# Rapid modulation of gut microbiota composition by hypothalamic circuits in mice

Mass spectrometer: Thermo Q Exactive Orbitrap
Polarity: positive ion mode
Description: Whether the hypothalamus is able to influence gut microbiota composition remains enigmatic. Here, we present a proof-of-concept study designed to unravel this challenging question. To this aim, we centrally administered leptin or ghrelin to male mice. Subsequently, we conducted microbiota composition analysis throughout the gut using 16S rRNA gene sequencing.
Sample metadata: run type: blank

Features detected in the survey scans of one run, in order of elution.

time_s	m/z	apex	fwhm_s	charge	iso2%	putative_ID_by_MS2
327	146.9803	1.4e6	194	-	-
327	60.0447	1.4e6	23	1	-
327	104.0706	6.0e5	26	-	-
331	90.0913	3.5e6	74	-	-
331	130.0863	2.5e6	51	-	-	C6H12NO2+
331	116.0706	1.6e6	51	-	-	C5H10NO2+
331	142.1226	9.2e5	16	1	-	C8H16NO+
334	83.0603	6.0e7	26	-	-
334	81.0448	1.5e7	13	1	-
334	124.1121	6.7e6	19	1	-	C8H14N+
334	151.0614	2.2e6	64	-	-	C6H7N4O+
334	74.0965	1.4e6	74	-	-
334	137.0458	7.2e5	39	-	-
337	200.1644	1.1e6	32	1	-	C11H22NO2+
340	81.0449	1.5e7	13	-	-
344	84.0574	5.8e5	64	-	-
347	182.1540	1.1e7	13	1	-	C11H20NO+
347	84.0637	3.4e6	39	-	-
356	83.0604	6.6e7	13	-	-
360	104.0706	6.2e5	29	-	-
360	146.1175	5.4e5	16	-	-
363	74.0965	1.4e6	16	-	-
363	84.0574	6.2e5	26	-	-
366	102.1277	2.5e6	13	1	-	C6H16N+
376	156.1383	2.3e6	16	1	-	C9H18NO+
376	174.1488	5.4e5	16	1	-	C9H20NO2+
379	84.0637	5.3e6	26	-	-
379	116.0706	1.3e6	29	-	-	C5H10NO2+
382	84.0807	4.0e6	16	-	-
382	90.0913	3.7e6	26	-	-
385	90.0549	2.5e6	32	-	-
385	74.0965	1.6e6	19	-	-
385	104.0705	7.1e5	23	-	-
389	88.1120	1.2e6	13	1	-
392	83.0603	1.2e8	19	-	-
392	123.0552	1.1e6	64	-	-	C6H7N2O+
398	60.0447	9.4e5	19	-	-
401	156.1383	7.0e7	13	1	-
401	84.0807	5.9e6	19	1	-
401	200.1644	2.2e6	16	1	-	C11H22NO2+
401	74.0964	1.7e6	16	-	-
401	137.0458	8.0e5	64	-	-
401	82.0481	7.6e5	38	-	-
405	83.0604	1.4e8	29	-	-
405	84.0574	1.2e6	51	-	-
417	84.0807	6.0e6	22	-	-
417	151.0614	2.6e6	51	-	-	C6H7N4O+
417	83.0579	9.9e5	74	-	-
420	170.1175	2.8e6	13	1	-	C9H16NO2+
424	81.0449	1.5e7	13	-	-	C4H5N2+
427	130.1590	3.5e6	64	-	-
427	60.0447	1.1e6	74	1	-
427	123.0552	1.1e6	19	-	-	C6H7N2O+
430	81.0448	1.8e7	22	-	-	C4H5N2+
430	90.0549	2.4e6	35	-	-
430	100.1120	1.0e6	16	-	-
430	88.0757	7.9e5	109	-	-
430	142.1284	5.3e5	13	-	-
433	142.1227	7.4e7	16	1	-
436	137.0458	8.0e5	19	-	-
440	116.1070	6.7e7	13	1	-	C6H14NO+
440	95.0603	8.6e6	13	-	-
440	84.0637	7.6e6	32	1	-
440	144.9821	4.5e6	77	-	-
440	90.0913	4.5e6	58	-	-
440	100.0756	3.7e6	157	-	-
440	64.0160	1.8e6	58	-	-
440	83.0629	1.2e6	26	-	-
440	160.1331	9.8e5	29	1	-	C8H18NO2+
440	104.0706	8.0e5	48	-	-
440	99.0804	7.3e5	13	-	-
440	94.0525	5.5e5	228	-	-
443	151.0614	2.7e6	32	-	-	C6H7N4O+
443	72.0808	6.6e5	87	1	-
446	132.1019	4.4e6	77	-	-
453	83.0604	1.2e8	26	-	-
453	104.0706	8.8e5	23	-	-
456	95.0604	8.2e6	32	-	-	C5H7N2+
456	132.1019	4.9e6	13	-	-
456	144.9821	4.4e6	29	1	45
456	130.1590	2.7e6	29	-	-
456	141.1134	5.7e5	83	-	-
459	151.0614	2.7e6	42	-	-	C6H7N4O+
462	90.0549	2.5e6	26	-	-
465	86.0963	5.9e5	16	-	-
469	83.0604	1.3e8	42	-	-
469	371.3263	7.7e5	10	-	-	Myristamidopropyl betaine, C21H43N2O3 [M]+
469	73.0761	6.8e5	13	-	-
472	132.1019	5.0e6	19	-	-
472	84.0807	3.6e6	45	-	-	C5H10N+
472	130.0862	1.6e6	22	-	-	C6H12NO2+
472	123.0552	1.3e6	84	-	-	C6H7N2O+
472	130.1087	5.7e5	106	-	-	C4H12N5+
475	90.0913	4.6e6	16	-	-
475	343.2952	4.1e6	13	1	-	Lauramidopropyl betaine, C19H38N2O3 [M+H]+
482	285.1452	6.3e5	16	-	-
482	128.1069	5.6e5	16	-	-	C7H14NO+
485	102.0913	2.1e6	22	1	-
485	758.5690	1.2e6	32	1	21	PC 34:2, C42H80NO8P [M+H]+
485	786.6003	6.7e5	42	1	16	PC 36:2, C44H84NO8P [M+H]+
